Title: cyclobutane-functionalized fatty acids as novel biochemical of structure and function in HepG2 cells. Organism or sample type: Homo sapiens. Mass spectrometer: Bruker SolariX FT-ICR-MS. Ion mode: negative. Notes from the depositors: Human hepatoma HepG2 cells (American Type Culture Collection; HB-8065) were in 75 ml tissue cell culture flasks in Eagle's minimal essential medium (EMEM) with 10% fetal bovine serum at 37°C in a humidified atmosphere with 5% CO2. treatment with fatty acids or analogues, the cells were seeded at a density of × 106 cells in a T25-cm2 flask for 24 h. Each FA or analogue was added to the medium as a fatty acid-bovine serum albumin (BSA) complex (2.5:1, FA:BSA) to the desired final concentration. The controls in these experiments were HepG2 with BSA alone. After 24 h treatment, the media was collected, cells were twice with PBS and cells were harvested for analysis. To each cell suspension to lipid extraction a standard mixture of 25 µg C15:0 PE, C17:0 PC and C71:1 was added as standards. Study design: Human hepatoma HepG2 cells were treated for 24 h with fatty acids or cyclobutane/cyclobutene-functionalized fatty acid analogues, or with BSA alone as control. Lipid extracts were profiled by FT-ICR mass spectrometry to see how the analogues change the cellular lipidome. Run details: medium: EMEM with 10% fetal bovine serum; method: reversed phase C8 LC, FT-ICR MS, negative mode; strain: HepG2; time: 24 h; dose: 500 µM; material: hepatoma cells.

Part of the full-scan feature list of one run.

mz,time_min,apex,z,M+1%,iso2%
1363.019,26.51,1.7e5,1,85,-
642.527,26.51,1.4e5,-,-,-
986.684,26.51,1.4e5,-,-,-
1032.687,26.53,1.7e6,1,64,24
247.522,26.53,6.6e5,-,-,-
1168.714,26.53,3.0e5,-,-,-
784.492,26.54,1.9e5,-,-,-
1524.033,26.56,1.7e5,-,-,-
1533.020,26.56,1.5e5,-,-,-
742.474,26.56,1.4e5,-,-,-
638.561,26.57,4.4e5,1,41,-
1169.717,26.57,1.6e5,-,-,-
1458.994,26.57,1.5e5,-,-,-
1420.028,26.57,1.5e5,-,-,-
1511.015,26.59,3.5e5,-,-,-
690.494,26.59,2.5e5,-,-,-
1447.998,26.59,1.5e5,-,-,-
1006.673,26.60,1.2e6,1,63,23
717.496,26.60,3.1e5,-,-,-
805.514,26.60,1.5e5,-,-,-
1704.156,26.60,1.5e5,1,123,-
788.525,26.62,1.2e6,1,51,-
247.522,26.62,1.1e6,3,44,-
238.850,26.62,5.7e5,3,43,-
810.507,26.62,3.0e5,1,55,-
690.590,26.62,2.2e5,-,-,-
742.523,26.63,1.8e7,1,48,12
716.508,26.63,9.1e6,1,45,11
1486.013,26.63,7.6e5,1,81,49
664.575,26.63,2.6e5,-,-,-
371.278,26.63,2.5e5,2,48,-
1445.038,26.63,1.9e5,-,-,-
1499.012,26.63,1.8e5,-,-,-
1538.037,26.63,1.4e5,-,-,-
870.644,26.65,7.9e5,1,58,18
1460.006,26.65,7.7e5,1,104,46
751.511,26.65,7.3e5,1,47,35
1433.987,26.65,2.2e5,1,84,-
1472.003,26.65,2.1e5,1,96,-
247.522,26.66,1.1e6,3,45,-
371.265,26.66,1.6e5,2,50,-
716.542,26.66,1.6e5,-,-,-
358.270,26.66,1.5e5,-,-,-
754.522,26.68,7.6e5,1,60,17
717.527,26.68,3.1e5,-,-,-
742.567,26.68,2.1e5,-,-,-
1446.042,26.68,1.9e5,-,-,-
1513.031,26.68,1.8e5,-,-,-
790.535,26.68,1.7e5,-,-,-
792.535,26.69,2.0e6,1,47,13
780.374,26.69,7.4e5,1,34,-
844.630,26.69,4.2e5,1,45,-
745.532,26.69,3.7e5,-,-,-
780.535,26.69,2.4e5,-,-,-
1537.031,26.69,1.9e5,-,-,-
247.857,26.71,3.8e5,-,-,-
1532.018,26.71,2.0e5,-,-,-
775.514,26.72,7.4e5,-,-,-
1489.025,26.72,1.4e5,-,-,-
1016.693,26.74,3.8e5,1,60,-
1417.054,26.74,2.0e5,-,-,-
1449.006,26.74,1.5e5,-,-,-
990.679,26.78,7.5e5,1,50,-
637.577,26.78,4.8e5,1,35,-
718.533,26.78,1.6e5,-,-,-
818.549,26.80,1.9e5,-,-,-
1389.028,26.80,1.6e5,-,-,-
1415.047,26.83,3.7e5,1,75,-
717.552,26.84,6.5e6,1,50,13
239.198,26.84,3.9e5,3,47,-
1390.075,26.84,2.7e5,1,84,48
854.650,26.84,2.6e5,-,-,-
678.590,26.86,2.4e5,1,53,-
734.541,26.86,1.6e5,-,-,-
828.636,26.87,3.4e5,1,53,-
1182.728,26.87,1.5e5,-,-,-
652.576,26.87,1.4e5,-,-,-
1020.688,26.93,6.6e5,1,52,21
693.553,26.93,2.0e5,-,-,-
1442.058,26.93,1.8e5,-,-,-
719.572,26.93,1.6e5,-,-,-
840.555,26.93,1.6e5,-,-,-
699.482,26.96,1.6e5,-,-,-
750.527,26.98,3.9e5,-,-,-
854.569,26.99,3.9e5,-,-,-
992.691,26.99,1.5e5,-,-,-
1441.057,26.99,1.5e5,-,-,-
919.699,27.00,1.5e5,-,-,-
669.554,27.02,1.7e5,-,-,-
858.644,27.03,3.2e5,1,61,-
796.558,27.08,1.6e5,-,-,-
890.543,27.09,1.5e5,-,-,-
1004.694,27.11,2.3e5,1,57,-
692.605,27.12,1.2e6,1,52,13
256.529,27.12,2.4e5,-,-,-
794.551,27.17,8.8e5,1,48,-
256.195,27.17,6.3e5,-,-,-
666.591,27.17,6.0e5,1,57,-
776.483,27.17,2.8e5,1,43,-
1196.744,27.17,2.4e5,1,62,-
